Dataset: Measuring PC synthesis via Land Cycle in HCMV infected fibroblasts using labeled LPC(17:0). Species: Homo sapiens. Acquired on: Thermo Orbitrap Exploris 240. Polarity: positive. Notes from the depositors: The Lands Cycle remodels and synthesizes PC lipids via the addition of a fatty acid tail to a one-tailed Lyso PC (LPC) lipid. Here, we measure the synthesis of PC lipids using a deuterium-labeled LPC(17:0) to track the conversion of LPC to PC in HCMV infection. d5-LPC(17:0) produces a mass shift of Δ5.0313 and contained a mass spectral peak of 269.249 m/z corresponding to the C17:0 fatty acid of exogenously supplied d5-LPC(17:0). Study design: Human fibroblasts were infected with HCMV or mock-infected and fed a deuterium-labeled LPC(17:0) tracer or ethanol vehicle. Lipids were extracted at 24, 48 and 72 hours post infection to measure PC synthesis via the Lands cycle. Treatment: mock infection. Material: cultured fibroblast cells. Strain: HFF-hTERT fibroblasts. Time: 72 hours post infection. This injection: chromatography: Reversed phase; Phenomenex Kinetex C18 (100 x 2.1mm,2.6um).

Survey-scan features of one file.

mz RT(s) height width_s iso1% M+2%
820.5838 459 6.3e5 10 - -
717.5626 459 4.0e5 4 - -
843.5942 460 8.3e5 9 - -
809.0846 460 8.3e5 7 - -
813.5488 460 8.3e5 18 - -
480.3080 460 4.4e5 4 - -
563.4279 460 2.2e5 4 - -
876.5698 461 9.6e5 8 43 -
678.5433 461 6.1e5 3 - -
536.1652 461 2.8e5 24 - -
824.5570 461 9.1e5 10 - -
535.5275 461 7.8e5 4 - -
552.5348 461 5.7e5 4 - -
520.3631 461 3.6e5 7 - -
268.3000 462 7.2e5 4 - -
804.5496 462 2.7e5 3 - -
816.5488 463 8.8e5 5 59 -
850.5558 463 4.5e5 11 - -
547.4719 463 3.9e5 7 53 -
1347.8483 463 2.9e5 4 - -
807.5721 463 2.6e5 12 - -
870.5524 463 2.3e5 2 - -
666.6036 463 8.2e5 5 47 -
587.4645 463 4.3e5 8 - -
311.2582 463 2.3e5 5 - -
1471.0926 464 3.0e5 4 - -
1512.1334 464 5.4e5 6 105 -
1496.1029 464 4.2e5 5 74 -
1428.0789 465 8.1e5 4 86 43
746.5075 465 6.4e5 7 - -
624.6402 465 6.0e5 4 47 -
1452.0766 465 3.3e5 2 - -
502.3523 465 2.6e5 9 - -
1279.8607 465 2.0e5 7 - -
832.6388 465 1.8e5 2 - -
758.6046 466 9.2e5 9 - -
561.5239 466 8.3e5 5 24 -
1510.1185 466 4.7e5 4 56 -
1484.1045 466 4.5e5 4 68 76
585.5235 466 2.1e5 5 - -
